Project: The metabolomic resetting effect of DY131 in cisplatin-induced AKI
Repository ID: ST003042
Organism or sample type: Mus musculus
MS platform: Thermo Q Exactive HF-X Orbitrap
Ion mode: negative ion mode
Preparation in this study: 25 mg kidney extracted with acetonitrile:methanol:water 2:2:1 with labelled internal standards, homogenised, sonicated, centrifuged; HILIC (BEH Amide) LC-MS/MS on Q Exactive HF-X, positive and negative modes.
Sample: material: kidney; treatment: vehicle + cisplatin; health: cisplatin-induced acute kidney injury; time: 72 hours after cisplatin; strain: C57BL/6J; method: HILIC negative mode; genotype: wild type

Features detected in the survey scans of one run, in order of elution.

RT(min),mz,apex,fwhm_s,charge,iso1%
1.36,127.039,2.7e5,19,-,-
1.36,916.582,2.4e5,6,1,62
1.36,110.697,2.2e5,6,-,-
1.36,218.030,1.2e5,7,-,-
1.36,893.582,1.0e5,4,-,-
1.36,920.612,7.9e4,5,-,-
1.36,264.091,7.8e4,13,-,-
1.36,310.967,5.2e4,6,-,-
1.37,199.097,7.4e4,24,-,-
1.39,902.603,1.8e5,6,1,62
1.39,179.996,8.2e4,35,-,-
1.39,896.614,7.3e4,6,-,-
1.43,278.106,1.6e5,17,-,-
1.45,294.102,5.2e4,11,-,-
1.46,217.002,7.4e4,10,-,-
1.46,232.045,5.2e4,10,-,-
1.48,190.053,1.6e5,23,-,-
1.48,136.942,1.6e5,60,-,-
1.48,258.044,1.4e5,13,-,-
1.48,179.055,1.2e5,27,-,-
1.48,110.043,6.3e4,6,-,-
1.48,153.472,4.6e4,9,-,-
1.48,228.990,3.2e4,9,-,-
1.49,893.611,8.7e4,19,1,58
1.49,114.026,7.6e4,13,-,-
1.49,130.930,3.6e4,8,-,-
1.52,308.099,1.4e5,8,-,-
1.52,825.582,5.2e4,6,-,-
1.55,248.078,2.4e5,9,-,-
1.57,269.992,1.4e5,21,-,-
1.57,213.016,8.9e4,24,-,-
1.57,277.059,7.1e4,5,-,-
1.57,90.026,5.0e4,22,-,-
1.57,451.089,4.4e4,10,-,-
1.57,107.035,4.0e4,4,-,-
1.58,127.112,2.2e5,5,-,-
1.58,178.050,1.9e5,21,-,-
1.58,867.592,1.8e5,36,-,-
1.58,892.608,1.6e5,25,-,-
1.58,531.271,1.5e5,20,-,-
1.58,211.047,1.4e5,8,-,-
1.58,293.175,1.1e5,22,-,-
1.58,166.050,9.9e4,63,-,-
1.58,208.007,8.5e4,7,-,-
1.58,415.099,6.2e4,6,-,-
1.58,399.312,5.7e4,5,-,-
1.58,222.044,4.4e4,12,-,-
1.60,325.183,2.0e5,115,-,-
1.60,256.235,1.7e5,10,-,-
1.60,297.152,1.6e5,101,-,-
1.60,153.091,1.5e5,5,-,-
1.60,282.251,1.4e5,11,-,-
1.60,347.025,9.4e4,8,-,-
1.60,870.614,8.5e4,6,-,-
1.60,152.985,7.4e4,11,-,-
1.60,183.102,7.2e4,14,-,-
1.60,221.154,3.5e4,12,-,-
1.61,736.493,2.1e5,12,-,-
1.61,143.107,1.8e5,10,-,-
1.61,105.018,8.4e4,41,-,-
1.61,227.201,7.5e4,10,-,-
1.61,109.990,7.0e4,5,-,-
1.61,160.024,6.5e4,15,-,-
1.63,303.232,2.5e5,9,-,-
1.63,83.012,2.4e5,10,-,-
1.63,121.991,2.1e5,11,-,-
1.63,131.994,1.7e5,43,-,-
1.63,126.030,1.2e5,28,-,-
1.63,127.002,1.2e5,14,-,-
1.63,94.029,8.4e4,15,-,-
1.63,103.980,7.8e4,16,-,-
1.63,209.045,7.0e4,7,-,-
1.63,302.107,6.2e4,7,-,-
1.64,212.001,2.7e5,7,-,-
1.64,237.061,2.6e5,16,-,-
1.64,351.056,1.5e5,7,-,-
1.64,144.029,1.3e5,34,-,-
1.64,116.034,1.2e5,81,-,-
1.64,253.217,1.0e5,9,-,-
1.64,251.016,9.2e4,9,-,-
1.64,217.065,7.1e4,6,-,-
1.66,742.538,2.5e5,14,-,-
1.66,309.170,2.2e5,28,-,-
1.66,219.007,1.8e5,8,-,-
1.66,409.272,1.8e5,10,1,32
1.66,154.036,1.3e5,15,-,-
1.66,698.511,9.5e4,10,-,-
1.66,326.187,4.8e4,30,-,-
1.66,215.165,4.4e4,5,-,-
1.67,199.060,1.3e5,10,-,-
1.67,329.176,1.0e5,9,-,-
1.67,214.017,9.2e4,6,-,-
1.67,169.086,8.0e4,12,-,-
1.69,187.133,2.1e5,12,-,-
1.69,254.981,1.6e5,12,-,-
1.69,222.914,5.0e4,12,-,-
1.70,209.117,5.4e4,6,-,-
1.72,161.045,8.7e4,38,-,-
1.72,827.596,5.6e4,5,-,-
1.72,335.135,4.3e4,5,-,-
1.73,824.580,7.6e4,21,-,-
1.73,294.046,5.6e4,7,-,-
1.73,242.122,4.9e4,7,-,-
1.73,239.077,4.8e4,14,-,-
1.73,309.046,3.4e4,6,-,-
1.73,249.152,2.4e4,13,-,-
1.75,147.029,2.8e5,11,-,-
1.75,224.059,1.4e5,14,-,-
1.75,253.046,4.8e4,8,-,-
1.76,820.597,4.8e4,5,-,-
1.76,216.014,4.7e4,23,-,-
1.76,188.019,4.4e4,10,-,-
1.78,307.024,1.1e5,8,-,-
1.78,170.008,6.2e4,7,-,-
1.78,173.117,4.2e4,7,-,-
1.78,296.062,4.0e4,7,-,-
1.80,185.081,7.2e4,10,-,-
1.80,141.493,7.2e4,8,-,-
1.80,264.981,6.8e4,15,-,-
1.80,100.003,6.4e4,8,-,-
1.80,156.000,5.2e4,9,-,-
1.80,172.024,4.7e4,21,-,-
1.80,193.008,4.2e4,11,-,-
1.80,93.008,4.2e4,44,-,-
1.81,248.041,4.0e4,5,-,-
1.81,208.013,3.0e4,12,-,-
1.83,331.077,6.2e4,7,-,-
1.83,270.976,5.4e4,22,-,-
1.83,978.569,2.3e4,5,-,-
1.84,241.217,2.5e4,7,-,-
1.86,184.060,1.3e5,7,-,-
1.86,329.030,6.8e4,15,-,-
1.86,483.116,4.3e4,7,-,-
1.86,290.063,4.3e4,6,-,-
1.86,878.624,3.5e4,5,-,-
1.86,401.083,2.2e4,5,-,-
1.87,170.996,2.0e5,6,-,-
1.87,164.020,1.6e5,67,-,-
1.87,279.101,1.4e5,16,-,-
1.87,263.043,6.6e4,8,-,-
1.87,870.616,6.4e4,33,-,-
1.87,199.035,4.6e4,6,-,-
1.87,238.038,4.5e4,12,-,-
1.87,309.058,3.3e4,8,-,-
1.89,532.275,3.0e4,6,-,-
1.92,187.036,2.2e5,7,-,-
1.92,222.043,2.6e4,7,-,-
1.93,250.144,5.3e4,14,-,-
1.93,437.074,4.8e4,9,-,-
1.93,775.547,4.4e4,8,-,-
1.95,112.050,1.9e5,21,-,-
1.96,100.003,5.5e4,10,-,-
1.96,156.000,5.4e4,9,-,-
1.96,323.019,4.8e4,10,-,-
1.98,179.034,1.5e5,15,-,-
1.98,210.149,3.9e4,7,-,-
1.98,284.992,3.8e4,39,-,-
1.98,197.031,3.2e4,8,-,-
1.99,165.054,1.9e5,22,-,-
1.99,508.275,1.5e5,44,-,-
1.99,236.059,4.3e4,5,-,-
1.99,347.025,3.5e4,15,-,-
1.99,78.918,3.2e4,18,-,-
2.02,195.087,2.1e5,7,-,-
2.02,393.049,1.9e5,12,1,20
2.02,135.065,1.7e5,9,-,-
2.02,820.599,6.3e4,7,-,-
2.02,160.039,3.6e4,6,-,-
2.04,180.033,2.1e5,10,-,-
2.04,97.039,8.1e4,9,-,-
2.05,149.968,8.0e4,15,-,-
2.05,233.154,3.7e4,16,-,-
2.05,284.267,3.1e4,10,-,-
2.05,219.175,2.5e4,11,-,-
2.07,213.112,4.9e4,12,-,-
2.07,298.156,2.8e4,5,-,-
2.10,230.121,7.5e4,19,-,-
2.10,215.001,6.7e4,16,-,-
2.10,156.004,5.2e4,13,-,-
2.13,843.594,2.6e5,63,-,-
2.13,312.171,5.6e4,52,-,-
2.13,278.987,3.6e4,28,-,-
2.14,177.980,6.0e4,5,-,-
2.14,483.273,3.0e4,7,-,-
2.16,215.041,1.1e5,5,-,-
2.16,744.551,3.8e4,8,-,-
2.17,306.065,6.6e4,13,-,-
2.19,238.075,2.2e5,13,-,-
2.19,172.035,2.0e5,10,-,-
2.19,93.972,1.8e5,16,-,-
2.19,225.149,7.8e4,60,-,-
2.19,173.117,7.5e4,15,-,-
2.19,261.025,5.2e4,5,-,-
2.19,160.039,3.6e4,7,-,-
2.20,112.014,2.3e5,9,-,-
2.20,254.981,3.4e4,5,-,-
2.22,846.619,1.1e5,33,-,-
2.22,206.154,5.1e4,31,-,-
2.22,228.990,3.1e4,7,-,-
2.23,126.091,1.0e5,11,-,-
2.23,803.601,6.3e4,25,-,-
2.23,118.013,5.2e4,14,-,-
2.23,894.621,2.3e4,6,-,-
2.25,80.964,1.1e5,25,-,-
2.25,160.024,4.9e4,33,-,-
2.25,726.544,3.5e4,8,-,-
2.26,215.001,8.2e4,21,-,-
2.26,153.472,6.0e4,13,-,-
2.28,278.051,1.8e5,13,-,-
2.28,250.056,5.0e4,21,-,-
2.28,254.175,4.3e4,17,-,-
2.28,510.292,3.7e4,8,-,-
2.28,233.154,3.0e4,8,-,-
2.29,279.035,6.7e4,14,-,-
2.29,265.056,6.4e4,9,-,-
2.29,156.000,4.9e4,5,-,-
2.29,234.033,4.2e4,18,-,-
2.29,109.941,4.2e4,5,-,-
2.29,179.996,2.7e4,7,-,-
2.29,298.156,2.7e4,7,-,-
2.31,130.013,1.5e5,65,-,-
2.31,96.008,1.4e5,51,-,-
2.31,83.024,1.1e5,56,-,-
2.31,284.267,3.4e4,10,-,-
2.31,437.074,2.4e4,5,-,-
2.32,165.054,6.0e4,13,-,-
2.32,149.968,4.1e4,12,-,-
2.32,158.910,3.1e4,17,-,-
2.35,115.039,1.5e5,6,-,-
2.35,261.007,9.0e4,11,-,-
2.35,143.107,8.3e4,4,-,-
2.35,511.303,6.3e4,15,-,-
2.35,716.521,6.1e4,24,-,-
2.35,206.154,4.9e4,15,-,-
2.37,743.543,9.1e4,32,-,-
2.37,265.086,5.7e4,8,-,-
2.37,423.060,4.8e4,11,-,-
2.37,191.978,4.0e4,14,-,-
2.39,125.928,8.8e4,15,-,-
2.39,253.031,8.3e4,32,-,-
2.39,187.097,7.8e4,22,-,-
2.39,127.002,7.3e4,15,-,-
2.39,180.029,4.4e4,11,-,-
2.40,605.405,4.1e4,10,-,-
2.42,97.039,9.4e4,16,-,-
2.42,820.599,9.2e4,11,-,-
2.42,715.512,8.4e4,19,-,-
2.42,185.045,6.5e4,7,-,-
2.42,744.551,5.3e4,5,-,-
2.42,221.154,2.9e4,9,-,-
2.42,359.186,2.5e4,7,-,-
2.43,347.025,2.3e4,5,-,-
2.45,790.561,1.6e5,17,1,43
2.45,802.595,9.6e4,38,-,-
2.45,275.051,6.8e4,26,-,-
2.45,364.052,5.3e4,15,-,-
2.45,470.855,5.0e4,12,-,-
2.45,472.853,4.7e4,11,-,-
2.45,236.105,4.1e4,21,-,-
2.45,258.116,3.7e4,5,-,-
2.45,235.181,3.2e4,9,-,-
2.46,182.012,1.9e5,8,-,-
2.46,714.506,1.5e5,30,-,-
2.46,125.034,1.1e5,10,-,-
2.46,224.059,3.6e4,9,-,-
2.48,157.122,1.5e5,69,-,-
2.48,468.858,3.3e4,15,-,-
2.49,147.065,2.6e5,8,-,-
2.49,226.012,1.7e5,36,-,-
2.49,227.201,2.8e4,5,-,-
2.51,92.024,6.7e4,70,-,-
2.51,469.100,3.4e4,8,-,-
2.52,256.191,8.2e4,7,-,-
2.52,207.050,5.7e4,15,-,-
2.54,226.995,1.4e5,17,-,-
2.54,156.990,1.4e5,67,-,-
2.54,169.016,1.2e5,6,-,-
2.54,254.014,8.6e4,15,-,-
2.54,162.022,8.5e4,11,-,-
2.54,156.000,7.0e4,10,-,-
2.54,228.009,6.6e4,32,-,-
2.54,379.070,5.1e4,5,-,-
2.54,279.035,3.0e4,4,-,-
2.55,257.077,2.4e5,6,-,-
2.55,140.034,8.9e4,4,-,-
2.55,251.078,7.5e4,6,-,-
2.55,276.036,5.0e4,15,-,-
2.55,326.186,4.3e4,8,-,-
2.55,262.092,4.1e4,5,-,-
2.58,189.052,2.6e5,5,-,-
2.58,84.008,1.1e5,42,-,-
2.58,226.144,9.8e4,17,-,-
2.58,734.475,5.3e4,14,-,-
2.58,258.025,4.2e4,7,-,-
2.60,185.021,1.5e5,9,-,-
2.60,71.013,1.3e5,11,-,-
2.61,152.082,2.0e5,7,-,-
2.61,136.942,1.6e5,38,-,-
2.61,179.037,1.3e5,33,-,-
2.61,363.075,5.9e4,15,-,-
2.63,234.061,4.4e4,8,-,-
2.64,765.505,1.9e5,11,-,-
2.64,96.975,1.3e5,5,-,-
2.64,172.024,9.6e4,16,-,-
2.64,81.952,9.1e4,6,-,-
2.64,317.018,7.4e4,5,-,-
2.64,437.074,5.9e4,10,-,-
2.66,86.024,1.3e5,106,-,-
2.66,936.575,1.0e5,4,-,-
2.66,116.034,9.7e4,23,-,-
2.66,263.070,6.8e4,8,-,-
2.67,112.050,2.1e5,24,-,-
2.67,147.065,1.7e5,9,-,-
2.67,91.029,1.2e5,10,-,-
2.67,323.088,7.9e4,12,-,-
2.67,142.013,7.4e4,5,-,-
2.69,912.575,2.7e5,6,1,52
2.69,267.108,1.1e5,4,-,-
2.69,163.017,6.7e4,13,-,-
2.70,165.018,2.6e5,8,-,-
2.70,206.971,2.3e5,6,-,-
2.70,228.160,1.5e5,10,-,-
2.70,221.029,9.8e4,16,-,-
2.70,144.029,6.1e4,9,-,-
2.72,250.144,8.6e4,15,-,-
2.73,112.003,1.8e5,8,-,-
2.73,83.024,7.7e4,6,-,-
2.73,312.171,6.5e4,11,-,-
2.75,776.558,2.3e5,8,-,-
2.75,246.972,1.2e5,9,-,-
2.76,131.993,8.0e4,14,-,-
2.78,245.093,1.5e5,13,-,-
2.78,187.087,1.3e5,20,-,-
2.78,256.236,6.3e4,19,-,-
2.79,726.543,2.8e5,6,1,36
2.79,206.048,1.5e5,7,-,-
2.79,481.257,8.9e4,10,-,-
2.79,794.569,8.4e4,5,-,-
2.79,142.050,6.6e4,6,-,-
2.79,469.100,6.2e4,8,-,-
2.81,300.920,1.1e5,4,-,-
2.81,222.113,1.1e5,13,-,-
2.81,479.277,1.0e5,11,-,-
2.81,302.918,7.8e4,5,-,-
2.81,895.624,6.9e4,4,-,-
2.82,760.491,2.6e5,4,-,-
2.82,112.050,2.3e5,6,-,-
2.82,497.288,6.5e4,7,-,-
2.84,700.527,2.8e5,7,1,50
2.84,698.511,2.8e5,5,1,42
2.84,251.070,1.0e5,4,-,-
2.84,125.928,5.7e4,4,-,-
2.84,72.008,3.6e4,5,-,-
2.85,804.612,2.0e5,4,-,-
2.85,154.036,6.9e4,12,-,-
2.85,224.165,6.4e4,5,-,-
2.87,82.953,6.3e4,12,-,-
2.88,135.049,2.5e5,7,-,-
2.90,986.605,2.5e5,4,-,-
2.90,1010.608,1.5e5,5,-,-
2.90,130.086,1.5e5,19,-,-
2.90,1008.592,8.0e4,7,-,-
2.90,167.118,4.5e4,6,-,-
2.91,242.019,1.9e5,5,-,-
2.91,158.060,7.9e4,12,-,-
2.91,143.107,6.5e4,6,-,-
2.91,73.028,5.6e4,18,-,-
2.93,94.029,2.7e5,6,-,-
2.93,182.045,2.5e5,5,-,-
2.93,960.587,1.6e5,4,-,-
2.93,333.093,1.6e5,4,-,-
2.93,171.101,1.2e5,7,-,-
2.93,448.135,1.1e5,5,-,-
2.93,735.476,1.1e5,6,-,-
2.93,747.478,8.7e4,9,-,-
2.94,108.044,2.3e5,6,-,-
2.94,417.078,2.3e5,5,-,-
2.94,434.087,2.2e5,6,-,-
2.94,355.088,1.9e5,7,-,-
2.94,736.984,1.7e5,4,-,-
2.94,465.098,1.7e5,5,-,-
2.94,240.019,1.4e5,6,-,-
2.94,378.116,1.4e5,5,-,-
2.94,319.078,1.3e5,4,-,-
2.94,289.067,1.1e5,6,-,-
2.94,105.018,9.7e4,17,-,-
2.94,401.051,9.5e4,5,-,-
2.94,162.040,5.4e4,15,-,-
2.96,114.018,2.1e5,36,-,-
2.96,115.039,1.9e5,17,-,-
2.96,128.034,1.7e5,39,-,-
2.96,232.986,1.5e5,5,-,-
2.96,191.978,1.0e5,19,-,-
2.96,144.029,8.5e4,7,-,-
2.96,78.958,7.8e4,9,-,-
2.96,174.991,6.0e4,4,-,-
2.96,146.023,5.5e4,16,-,-
2.97,410.087,1.5e5,5,-,-
2.97,735.978,9.9e4,8,-,-
2.97,127.014,5.9e4,4,-,-
